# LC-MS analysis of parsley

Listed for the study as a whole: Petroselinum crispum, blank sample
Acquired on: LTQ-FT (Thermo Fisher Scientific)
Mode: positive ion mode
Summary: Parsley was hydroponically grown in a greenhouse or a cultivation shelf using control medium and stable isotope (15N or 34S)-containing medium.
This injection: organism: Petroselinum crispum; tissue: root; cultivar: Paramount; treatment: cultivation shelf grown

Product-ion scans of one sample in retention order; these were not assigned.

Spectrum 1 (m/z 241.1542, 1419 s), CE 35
strong (>30%): 196.076
medium (5-30%): 83.966 128.012 144.112 213.237
weak (<5%): 98.091 157.982 168.063 223.171

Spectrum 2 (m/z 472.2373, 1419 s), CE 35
strong (>30%): 264.125 265.181 293.779 311.875
medium (5-30%): 144.975 245.218 258.877 266.157 289.185 296.152 324.736 340.748 342.343 343.026 359.222 428.143 455.472 456.185

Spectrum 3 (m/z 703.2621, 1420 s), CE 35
strong (>30%): 358.138 395.209 510.978 527.095 527.980 532.234 568.093 638.223 639.765 666.972 685.434
medium (5-30%): 303.322 364.834 568.927 573.726 582.255 656.143

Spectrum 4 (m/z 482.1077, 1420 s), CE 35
strong (>30%): 352.090 353.171
weak (<5%): 305.158 335.098 336.035 463.213 464.267

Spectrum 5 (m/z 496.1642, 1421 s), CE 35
strong (>30%): 267.110 302.837 320.957 356.292 479.228
medium (5-30%): 144.853 162.961 207.236 231.065 249.023 320.217 338.178 339.053 407.319 408.051 425.102 443.104 478.154

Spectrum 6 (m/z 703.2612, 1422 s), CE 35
strong (>30%): 363.206 395.021 522.475 532.237 568.475 571.196 583.326 637.108 667.501
medium (5-30%): 377.949 427.152 477.335 540.419 572.231 605.124 612.633 641.376 657.007

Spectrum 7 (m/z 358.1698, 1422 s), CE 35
strong (>30%): 324.913 342.133 342.893
medium (5-30%): 116.082 132.104 197.891 258.947 260.107 271.330 288.923 294.290 295.862 297.023 306.097 306.892 313.930 324.264 350.797

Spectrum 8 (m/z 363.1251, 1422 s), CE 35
strong (>30%): 136.053 229.086 232.050 272.969 317.204 319.997 344.328 345.233
medium (5-30%): 182.149 183.069 187.042 200.112 231.115 234.039 275.198 315.234 318.233 335.107

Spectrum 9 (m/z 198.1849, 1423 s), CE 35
strong (>30%): 68.945 80.938 83.118 93.012 94.994 96.960 99.895 107.040 110.970 121.016 180.010
medium (5-30%): 78.947 86.061 114.055 125.069 128.151 156.976 181.082

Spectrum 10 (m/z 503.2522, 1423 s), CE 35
strong (>30%): 374.172 384.982 485.203
medium (5-30%): 280.986 298.953 299.988 305.060 325.997 335.398 341.333 366.940 388.180 403.300 414.404 421.482 431.955 449.393
weak (<5%): 379.345

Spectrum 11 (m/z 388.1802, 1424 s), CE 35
strong (>30%): 208.956 325.065
medium (5-30%): 145.041 163.033 208.240 299.884 344.295 370.291 370.942 379.316
weak (<5%): 127.042 219.118 225.926 316.232 342.168

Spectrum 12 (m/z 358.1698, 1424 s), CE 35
strong (>30%): 324.814 342.878
medium (5-30%): 144.906 289.011 294.173 296.190 297.105 307.254 314.060 342.191
weak (<5%): 126.998 162.829 198.147 259.094 270.222 295.012 316.147 322.996

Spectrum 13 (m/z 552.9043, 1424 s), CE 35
strong (>30%): 182.069
medium (5-30%): 164.984
weak (<5%): 420.504 425.212

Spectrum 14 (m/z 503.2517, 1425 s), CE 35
strong (>30%): 322.708 325.197 374.166 384.936 485.278
medium (5-30%): 168.189 213.015 281.026 294.016 311.362 326.048 402.913 409.793 449.220 457.161 459.402 468.223 486.387

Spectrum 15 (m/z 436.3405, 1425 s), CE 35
strong (>30%): 391.186
medium (5-30%): 289.249 390.438 418.180
weak (<5%): 148.976 260.881 278.948 307.260 345.745 364.188 392.144

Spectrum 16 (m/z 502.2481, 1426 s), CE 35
strong (>30%): 208.778 325.119 340.150 437.278 456.113
medium (5-30%): 162.905 221.262 258.185 289.297 326.263 356.253 359.420 371.037 428.155 436.395 483.113 484.061 485.119

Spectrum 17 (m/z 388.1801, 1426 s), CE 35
strong (>30%): 208.994 324.972 370.792
medium (5-30%): 145.023 162.961 370.069
weak (<5%): 127.015 344.009 369.235

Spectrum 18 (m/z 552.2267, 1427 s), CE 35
strong (>30%): 182.019
medium (5-30%): 165.057

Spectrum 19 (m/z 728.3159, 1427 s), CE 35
strong (>30%): 213.253 288.861 376.049 506.328 552.779 566.304 571.756 596.520 613.319 638.496 650.304 656.599 662.564 709.871
medium (5-30%): 242.037 332.214 456.420 599.706

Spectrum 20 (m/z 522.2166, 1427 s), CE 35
strong (>30%): 182.072
medium (5-30%): 165.118 183.072 395.163 506.206
weak (<5%): 147.062 229.222 392.409 393.308 477.863

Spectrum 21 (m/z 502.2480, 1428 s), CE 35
strong (>30%): 208.950 325.096 326.179 374.193 485.182
medium (5-30%): 163.107 294.136 322.284 340.061 355.331 356.292 398.062 439.465 448.668 466.417 478.556 480.311 486.199

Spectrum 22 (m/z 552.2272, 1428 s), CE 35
strong (>30%): 182.119
medium (5-30%): 164.975

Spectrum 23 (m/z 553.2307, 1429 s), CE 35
strong (>30%): 181.992 183.074
medium (5-30%): 164.971 166.015
weak (<5%): 383.274 390.950 423.914 509.313 515.166

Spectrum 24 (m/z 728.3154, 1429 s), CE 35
strong (>30%): 322.344 506.467 530.442 610.317 630.011 710.101
medium (5-30%): 450.346 563.365 596.282 622.045 654.329

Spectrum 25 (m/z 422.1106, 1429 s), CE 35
strong (>30%): 171.018 260.086
medium (5-30%): 404.121
weak (<5%): 302.072 386.158

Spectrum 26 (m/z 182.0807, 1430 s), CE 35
strong (>30%): 164.991
medium (5-30%): 136.013

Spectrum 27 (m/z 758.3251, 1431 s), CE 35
strong (>30%): 493.993 502.951 506.298 595.712 625.888 626.632 668.358
medium (5-30%): 281.252 332.139 413.365 415.247 428.888 464.047 581.957 596.414 618.364 623.398 714.443

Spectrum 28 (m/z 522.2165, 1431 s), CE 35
strong (>30%): 182.022 183.017
medium (5-30%): 165.071 166.119
weak (<5%): 314.207 415.092 425.208 505.289 506.383

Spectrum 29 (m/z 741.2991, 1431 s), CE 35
strong (>30%): 340.160 401.057 466.056 533.087 643.234 645.075 669.364 695.302 727.370
medium (5-30%): 374.298 490.173 560.228 579.545 597.410 721.573

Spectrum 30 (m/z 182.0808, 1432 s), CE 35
strong (>30%): 164.997
medium (5-30%): 136.095

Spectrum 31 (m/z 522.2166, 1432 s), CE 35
strong (>30%): 182.013 183.123
medium (5-30%): 165.022 166.093
weak (<5%): 147.944 292.204 313.966 314.819 361.085 425.074 506.346

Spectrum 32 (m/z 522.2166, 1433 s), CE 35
strong (>30%): 181.962
medium (5-30%): 165.087 183.074
weak (<5%): 166.080 183.923 431.324 506.130

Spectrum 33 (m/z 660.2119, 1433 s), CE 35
strong (>30%): 392.964 513.557 562.296 595.379 641.131
medium (5-30%): 268.039 336.316 357.086 392.239 408.147 459.917 461.033 530.212 540.814 544.311 605.622 614.334 624.314

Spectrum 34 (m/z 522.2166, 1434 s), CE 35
strong (>30%): 182.033
medium (5-30%): 165.022
weak (<5%): 314.086

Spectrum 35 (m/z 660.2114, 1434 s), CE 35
strong (>30%): 267.017 302.808 323.181 356.438 465.502 478.064 479.181 490.270 641.379 642.092
medium (5-30%): 195.038 281.156 424.984 430.357 463.103 528.348 543.537 559.276

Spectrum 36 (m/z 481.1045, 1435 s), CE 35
strong (>30%): 352.111
medium (5-30%): 353.116 463.210
weak (<5%): 464.184

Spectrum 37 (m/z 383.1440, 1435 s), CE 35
strong (>30%): 263.161 365.204
medium (5-30%): 203.031 217.070 221.040 245.118 329.187 347.152 348.222
weak (<5%): 145.050 227.165 299.103

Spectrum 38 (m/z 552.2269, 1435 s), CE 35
strong (>30%): 182.048 183.059
medium (5-30%): 165.076 184.076 341.067 423.162 425.052 436.067
weak (<5%): 167.073 308.028 330.119 425.653 466.141 479.050 480.520 495.176 535.462 536.528

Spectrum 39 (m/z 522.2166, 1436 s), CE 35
strong (>30%): 182.053
medium (5-30%): 165.055
weak (<5%): 314.235 390.400

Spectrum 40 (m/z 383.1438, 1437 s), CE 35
strong (>30%): 263.115 365.190
medium (5-30%): 203.173 217.145 221.174 227.131 245.063 347.145 348.264
weak (<5%): 145.109 299.247 329.120

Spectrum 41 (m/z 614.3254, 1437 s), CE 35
strong (>30%): 235.175 327.004 355.164 356.103 383.274 433.135 435.240 462.230 466.052 485.294 498.380 499.408 504.107 533.793 582.904 595.637
medium (5-30%): 495.818 596.350

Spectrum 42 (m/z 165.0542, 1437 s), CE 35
strong (>30%): 146.952
medium (5-30%): 118.997 122.982

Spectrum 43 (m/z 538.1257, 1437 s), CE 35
strong (>30%): 334.065 335.074 409.081 410.198
medium (5-30%): 231.123 306.067 520.209 521.184
weak (<5%): 307.065 317.076 318.118

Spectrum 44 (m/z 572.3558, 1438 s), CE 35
strong (>30%): 182.049
medium (5-30%): 165.177 391.084 406.925 554.261
weak (<5%): 167.065 277.998 281.265 291.320 318.344 331.004 380.048 410.126 424.131 443.244 454.096 472.153 527.224

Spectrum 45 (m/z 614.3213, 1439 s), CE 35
strong (>30%): 356.398 374.901 433.024 447.209 470.109 496.389 498.315 509.100 541.166 596.096
medium (5-30%): 181.837 338.269 370.897 394.291 395.144 499.463 510.264 550.351

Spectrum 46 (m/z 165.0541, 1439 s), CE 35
strong (>30%): 146.949
medium (5-30%): 118.966 122.990

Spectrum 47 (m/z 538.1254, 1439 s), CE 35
strong (>30%): 334.055 335.127 409.142 410.200
medium (5-30%): 231.032 306.124 307.066 317.178 520.326 521.324
weak (<5%): 232.085 318.147 466.326

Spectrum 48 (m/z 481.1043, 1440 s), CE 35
strong (>30%): 352.107
medium (5-30%): 463.209

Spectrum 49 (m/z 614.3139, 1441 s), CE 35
strong (>30%): 356.246 389.227 406.358 485.173 498.362 541.392 570.096
medium (5-30%): 238.837 353.438 391.831 433.039 457.444 484.309 499.505 515.695 567.609 578.853 596.173

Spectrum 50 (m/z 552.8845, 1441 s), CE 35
strong (>30%): 182.077
medium (5-30%): 165.024
weak (<5%): 434.943

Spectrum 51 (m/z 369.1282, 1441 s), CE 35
strong (>30%): 182.080
medium (5-30%): 164.958
weak (<5%): 136.044 327.186

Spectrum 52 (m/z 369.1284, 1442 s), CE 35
strong (>30%): 181.998
medium (5-30%): 165.038
weak (<5%): 136.059 327.165

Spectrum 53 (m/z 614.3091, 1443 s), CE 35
strong (>30%): 370.446 389.030 438.414 485.144 541.209 596.386 605.862
medium (5-30%): 323.188 396.390 416.317 433.118 457.278 496.038 498.133 499.286 552.633 554.436 591.534

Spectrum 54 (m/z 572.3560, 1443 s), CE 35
strong (>30%): 182.083
medium (5-30%): 391.033
weak (<5%): 164.987 270.204 409.940 441.014 451.161 453.957 518.453 554.414 555.339

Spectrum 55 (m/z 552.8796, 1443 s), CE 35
strong (>30%): 181.989
medium (5-30%): 165.049 434.964
weak (<5%): 238.919

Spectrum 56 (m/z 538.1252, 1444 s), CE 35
strong (>30%): 334.048 409.105
medium (5-30%): 231.095 306.115 520.266
weak (<5%): 317.133

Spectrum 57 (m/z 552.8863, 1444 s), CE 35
strong (>30%): 181.998
medium (5-30%): 165.033 239.038 435.040
weak (<5%): 370.674

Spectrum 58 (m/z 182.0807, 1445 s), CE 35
strong (>30%): 165.972
medium (5-30%): 137.016
weak (<5%): 136.013 141.915

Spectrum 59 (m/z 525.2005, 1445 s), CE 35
strong (>30%): 182.092 183.085
medium (5-30%): 164.978 165.996 184.058
weak (<5%): 361.764 362.390 362.991 378.165 396.141 407.166 450.444 505.361 506.257 507.119

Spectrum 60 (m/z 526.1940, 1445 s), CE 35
strong (>30%): 181.976
medium (5-30%): 165.039 183.106

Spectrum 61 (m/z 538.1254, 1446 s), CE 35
strong (>30%): 334.023 409.095
medium (5-30%): 231.159 306.051 520.266
weak (<5%): 317.047

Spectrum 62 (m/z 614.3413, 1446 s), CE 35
strong (>30%): 354.962 383.125 433.095 434.254 451.872 457.486 484.119 496.024 522.199 525.354 533.284 548.106 568.053 571.763 578.168 595.763 596.464
medium (5-30%): 481.343

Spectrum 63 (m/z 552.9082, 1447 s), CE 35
strong (>30%): 182.107
medium (5-30%): 165.077 238.971 370.840 434.984
weak (<5%): 208.837 258.832

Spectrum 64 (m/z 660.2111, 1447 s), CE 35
strong (>30%): 268.076 462.308 479.041 480.292 526.213 528.320 532.285 543.213 554.702
medium (5-30%): 322.083 436.105 475.368 484.121 563.034 573.910 600.237 616.256

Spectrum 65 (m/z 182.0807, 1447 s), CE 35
strong (>30%): 165.995
medium (5-30%): 137.027 165.021
weak (<5%): 136.069 141.952

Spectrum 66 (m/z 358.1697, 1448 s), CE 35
strong (>30%): 258.737 294.890 340.690
medium (5-30%): 115.023 151.092 208.895 339.972
weak (<5%): 150.046 226.091 276.733 313.082 339.310

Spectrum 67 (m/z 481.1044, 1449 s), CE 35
strong (>30%): 352.179 353.153 354.102
medium (5-30%): 464.191 465.217
weak (<5%): 336.070 337.118

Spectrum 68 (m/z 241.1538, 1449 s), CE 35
strong (>30%): 196.053
medium (5-30%): 83.946 128.033 144.081 213.123
weak (<5%): 98.067 126.023 157.961 168.163 223.086

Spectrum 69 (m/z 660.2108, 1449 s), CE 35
strong (>30%): 321.275 343.880 395.054 403.354 414.977 615.091 625.486
medium (5-30%): 260.104 302.794 368.983 376.960 407.057 439.438 490.915 500.870 542.103 585.336 589.082

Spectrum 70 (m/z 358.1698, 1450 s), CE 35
strong (>30%): 258.931 295.087 340.785
medium (5-30%): 114.940 163.045 208.926 258.152 339.768
weak (<5%): 150.128 151.109 178.927 196.177 241.040 257.092 311.814 322.178 326.127 338.274

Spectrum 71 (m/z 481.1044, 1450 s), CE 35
strong (>30%): 352.178 353.170 354.097
medium (5-30%): 464.256 465.232
weak (<5%): 336.066 337.023

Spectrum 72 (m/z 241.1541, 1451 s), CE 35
strong (>30%): 196.067
medium (5-30%): 83.997 128.045 144.051 213.244
weak (<5%): 98.054 126.090 158.079 168.007 223.091

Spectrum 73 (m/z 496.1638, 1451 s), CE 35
strong (>30%): 267.171 302.830 320.825 339.036 356.205
medium (5-30%): 145.085 162.959 207.204 231.235 249.180 260.953 302.075 367.165 382.883 403.179 425.195 429.877
weak (<5%): 420.894

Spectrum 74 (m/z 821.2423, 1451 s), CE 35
strong (>30%): 367.110 497.281 629.140 658.564 727.529 731.117
